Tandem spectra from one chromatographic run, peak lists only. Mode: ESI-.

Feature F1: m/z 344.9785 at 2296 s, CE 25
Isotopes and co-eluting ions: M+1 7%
202.0788/100%
202.1010/9%
202.0435/6%
202.1075/5%
202.1200/2%
202.8867/2%
201.0710/2%
267.1053/1%
212.9598/1%
299.9876/1%

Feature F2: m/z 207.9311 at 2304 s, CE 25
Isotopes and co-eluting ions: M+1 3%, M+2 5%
202.0788/100%
202.1009/9%
101.9406/8%
202.0441/7%
145.9306/5%
202.1076/4%
202.8876/4%
150.9403/3%
150.9340/3%
162.9827/3%
202.1192/3%
117.9357/2%
201.0709/2%
118.9931/2%
72.9382/2%
86.9509/2%
129.9595/2%
165.1247/2%
153.1902/2%
106.9433/2%
87.9246/2%
157.0320/2%

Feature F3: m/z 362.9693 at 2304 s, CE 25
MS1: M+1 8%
202.0788/100%
168.9893/27%
318.9799/24%
202.1011/10%
118.9922/8%
202.1078/5%
202.0441/5%
202.8888/2%
202.1198/2%
201.0713/2%
319.9828/1%
296.3417/1%
254.7481/1%
242.2093/1%
109.9308/1%
67.9399/1%
127.1667/1%

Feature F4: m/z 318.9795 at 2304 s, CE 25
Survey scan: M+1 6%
202.0788/100%
168.9893/71%
318.9798/59%
118.9923/30%
202.1010/11%
202.1075/6%
202.8879/4%
150.9386/2%
202.1194/2%
202.1139/2%
169.9930/1%
68.0676/1%
98.0530/1%

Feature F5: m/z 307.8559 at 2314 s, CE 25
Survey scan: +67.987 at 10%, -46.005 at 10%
202.0788/100%
202.1012/11%
202.0498/9%
217.8608/6%
189.8659/4%
202.8871/4%
173.8709/4%
202.1147/3%
201.0711/2%
235.8716/2%
113.9767/2%
147.1940/1%
101.9409/1%
220.0842/1%
281.3074/1%
122.1056/1%
71.0031/1%
253.7599/1%
233.7772/1%

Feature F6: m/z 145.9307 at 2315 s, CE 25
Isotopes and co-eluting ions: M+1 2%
102.9485/100%
58.9585/78%
96.1351/54%
59.0135/51%
62.9811/47%
68.0823/45%
136.8193/45%
135.0685/44%

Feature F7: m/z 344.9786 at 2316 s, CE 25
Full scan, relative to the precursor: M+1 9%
202.0788/100%
202.1010/10%
202.0500/7%
202.1074/4%
202.0382/3%
202.1136/3%
280.9819/2%
202.8865/2%
121.9709/1%

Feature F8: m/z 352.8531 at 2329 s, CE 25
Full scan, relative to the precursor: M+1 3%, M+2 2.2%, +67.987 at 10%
202.0788/100%
202.1011/10%
146.9386/5%
202.1075/4%
102.9485/4%
202.1134/3%
190.9283/2%
218.8689/2%
174.8786/2%
61.0328/2%
201.0720/1%
323.7196/1%
201.2298/1%
188.9194/1%
85.0610/1%
165.8325/1%

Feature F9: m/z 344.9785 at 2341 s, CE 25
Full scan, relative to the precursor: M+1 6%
202.0788/100%
202.1012/10%
202.1075/4%
202.0381/4%
202.1134/3%
202.8883/3%
280.9828/2%
201.0708/2%
324.1026/1%
174.0079/1%
92.9541/1%
94.0018/1%

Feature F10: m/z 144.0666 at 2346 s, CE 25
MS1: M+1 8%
144.0663/100%
100.0769/24%
99.8702/24%

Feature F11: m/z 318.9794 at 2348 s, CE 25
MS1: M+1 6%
202.0788/100%
168.9893/62%
318.9798/44%
118.9923/24%
202.1009/11%
202.1078/6%
202.8886/2%
202.1264/2%
201.0705/2%
201.9765/2%
172.9207/2%
106.9947/1%
151.8067/1%
73.0726/1%

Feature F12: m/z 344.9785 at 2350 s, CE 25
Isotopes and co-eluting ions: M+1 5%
202.0788/100%
202.1011/10%
202.0499/7%
202.0444/5%
202.1074/5%
202.8878/2%
202.1189/2%
201.0720/2%
202.1154/2%
280.9843/1%
200.9665/1%
258.1244/1%
71.9922/1%
310.1497/1%
213.0861/1%
298.7388/1%
118.8956/1%
67.8825/1%

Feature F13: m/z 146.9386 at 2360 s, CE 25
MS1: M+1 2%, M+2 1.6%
58.9585/100%
59.0134/70%
144.3169/50%
135.0864/42%
83.6212/41%

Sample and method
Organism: Homo sapiens
Acquired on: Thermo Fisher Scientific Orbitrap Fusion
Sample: material: infant stool; extract: methanol; clinical group: maternal vitamin D sufficient (25-D >45 ng/mL); chromatography: Reversed phase; Phenomenex Luna C18 (100 mm x 1 mm, 3-micron, 100 angstrom Pore); vitamin d status: High; sample source: Infant Stool MS Ionization
Study: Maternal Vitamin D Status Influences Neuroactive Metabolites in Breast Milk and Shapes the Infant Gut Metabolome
